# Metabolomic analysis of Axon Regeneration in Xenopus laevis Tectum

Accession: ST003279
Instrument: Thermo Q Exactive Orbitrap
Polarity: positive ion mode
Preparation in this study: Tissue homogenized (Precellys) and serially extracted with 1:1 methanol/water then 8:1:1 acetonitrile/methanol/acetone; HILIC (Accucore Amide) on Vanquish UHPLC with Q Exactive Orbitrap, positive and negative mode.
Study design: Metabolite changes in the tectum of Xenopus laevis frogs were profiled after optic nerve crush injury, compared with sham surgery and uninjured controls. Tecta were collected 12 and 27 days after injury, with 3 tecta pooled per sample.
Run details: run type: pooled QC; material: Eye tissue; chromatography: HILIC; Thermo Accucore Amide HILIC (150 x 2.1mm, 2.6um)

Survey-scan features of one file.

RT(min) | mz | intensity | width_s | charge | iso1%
1.90 | 592.3877 | 8.3e4 | 6 | - | -
1.90 | 327.2994 | 7.4e4 | 9 | - | -
1.90 | 806.5663 | 6.7e4 | 12 | - | -
1.91 | 152.0814 | 4.5e5 | 26 | - | -
1.91 | 72.0813 | 1.2e5 | 31 | - | -
1.91 | 240.1433 | 7.6e4 | 40 | - | -
1.91 | 87.7089 | 6.6e4 | 7 | - | -
1.91 | 653.9260 | 6.5e4 | 13 | - | -
1.91 | 138.0910 | 5.4e4 | 22 | - | -
1.95 | 136.0502 | 3.8e5 | 217 | - | -
1.95 | 789.3537 | 6.6e4 | 7 | - | -
1.97 | 79.0295 | 1.8e5 | 184 | - | -
1.97 | 126.0660 | 5.3e4 | 8 | - | -
1.98 | 106.0863 | 3.0e5 | 52 | - | -
2.00 | 372.3573 | 6.1e4 | 7 | - | -
2.02 | 250.2004 | 4.7e5 | 92 | - | -
2.02 | 304.2471 | 5.3e4 | 5 | - | -
2.02 | 151.0961 | 5.3e4 | 8 | - | -
2.05 | 90.0916 | 3.0e5 | 65 | - | -
2.05 | 85.0400 | 5.5e4 | 43 | - | -
2.07 | 69.0453 | 7.9e5 | 5 | - | -
2.07 | 100.0871 | 5.8e5 | 28 | - | -
2.07 | 609.3867 | 5.3e5 | 18 | - | -
2.07 | 124.0823 | 4.0e5 | 181 | - | -
2.07 | 675.4377 | 1.2e5 | 9 | - | -
2.07 | 697.9522 | 1.0e5 | 17 | - | -
2.07 | 347.1295 | 6.4e4 | 41 | - | -
2.07 | 166.0858 | 6.1e4 | 32 | - | -
2.07 | 236.1121 | 6.0e4 | 36 | - | -
2.07 | 125.0708 | 5.3e4 | 20 | - | -
2.07 | 87.7073 | 5.2e4 | 6 | - | -
2.09 | 83.0563 | 1.8e5 | 5 | - | -
2.11 | 298.1850 | 2.6e5 | 25 | - | -
2.11 | 180.0874 | 2.3e5 | 17 | - | -
2.11 | 206.1017 | 1.8e5 | 34 | - | -
2.11 | 196.1075 | 1.2e5 | 24 | - | -
2.11 | 336.2731 | 1.0e5 | 36 | - | -
2.11 | 278.2317 | 8.7e4 | 51 | - | -
2.11 | 378.1968 | 8.4e4 | 32 | - | -
2.11 | 294.2265 | 5.3e4 | 16 | - | -
2.12 | 343.3389 | 1.2e5 | 9 | - | -
2.12 | 215.1248 | 8.6e4 | 18 | - | -
2.12 | 124.0867 | 7.3e4 | 24 | - | -
2.12 | 697.4510 | 7.1e4 | 29 | - | -
2.12 | 220.2053 | 7.0e4 | 35 | - | -
2.12 | 364.3407 | 6.6e4 | 25 | - | -
2.12 | 316.1956 | 6.3e4 | 16 | - | -
2.12 | 169.0967 | 6.2e4 | 14 | - | -
2.14 | 91.1135 | 2.5e5 | 25 | - | -
2.14 | 134.0808 | 8.6e4 | 50 | - | -
2.16 | 120.0555 | 3.0e5 | 215 | - | -
2.16 | 171.1487 | 5.8e4 | 25 | - | -
2.18 | 132.1016 | 7.7e5 | 14 | - | -
2.18 | 233.2005 | 6.9e5 | 4 | 1 | 22
2.18 | 342.3356 | 6.6e5 | 4 | - | -
2.18 | 305.1560 | 4.2e5 | 4 | - | -
2.18 | 263.0881 | 4.2e5 | 4 | - | -
2.18 | 414.1463 | 3.9e5 | 24 | 1 | 37
2.18 | 137.0584 | 3.9e5 | 26 | - | -
2.18 | 312.2887 | 3.6e5 | 4 | - | -
2.18 | 261.1300 | 3.3e5 | 4 | - | -
2.18 | 536.6111 | 3.1e5 | 7 | 1 | 36
2.18 | 736.4301 | 3.0e5 | 7 | - | -
2.18 | 252.1433 | 2.9e5 | 13 | - | -
2.18 | 365.1561 | 2.8e5 | 4 | - | -
2.18 | 296.2938 | 2.6e5 | 4 | - | -
2.18 | 203.1749 | 2.5e5 | 4 | - | -
2.18 | 629.3124 | 2.5e5 | 5 | - | -
2.18 | 780.4562 | 2.4e5 | 16 | - | -
2.18 | 585.2867 | 2.2e5 | 7 | - | -
2.18 | 153.1383 | 2.2e5 | 4 | - | -
2.18 | 621.4383 | 2.2e5 | 7 | - | -
2.18 | 497.2343 | 2.2e5 | 12 | - | -
2.18 | 334.2859 | 2.1e5 | 4 | - | -
2.18 | 233.1740 | 1.9e5 | 54 | - | -
2.18 | 360.2368 | 1.8e5 | 9 | - | -
2.18 | 277.1132 | 1.7e5 | 5 | - | -
2.18 | 91.0544 | 1.6e5 | 10 | - | -
2.18 | 356.3147 | 1.6e5 | 5 | - | -
2.18 | 550.2640 | 1.6e5 | 7 | - | -
2.18 | 155.1440 | 1.5e5 | 13 | - | -
2.18 | 673.3386 | 1.4e5 | 13 | - | -
2.18 | 508.5798 | 1.4e5 | 16 | - | -
2.18 | 312.2158 | 1.4e5 | 8 | - | -
2.18 | 174.1484 | 1.4e5 | 9 | - | -
2.18 | 277.1040 | 1.4e5 | 6 | - | -
2.18 | 610.3884 | 1.4e5 | 4 | - | -
2.18 | 144.1379 | 1.2e5 | 23 | - | -
2.18 | 172.1691 | 1.1e5 | 19 | - | -
2.18 | 291.2154 | 1.1e5 | 16 | - | -
2.18 | 242.2470 | 1.1e5 | 13 | - | -
2.18 | 188.1639 | 1.0e5 | 17 | - | -
2.18 | 460.2525 | 1.0e5 | 22 | - | -
2.18 | 302.2833 | 1.0e5 | 20 | - | -
2.18 | 200.2003 | 1.0e5 | 10 | - | -
2.18 | 193.1808 | 1.0e5 | 18 | - | -
2.18 | 258.3057 | 9.7e4 | 8 | - | -
2.18 | 145.1332 | 9.5e4 | 30 | - | -
2.18 | 286.2924 | 9.2e4 | 9 | - | -
2.18 | 327.2995 | 9.1e4 | 17 | - | -
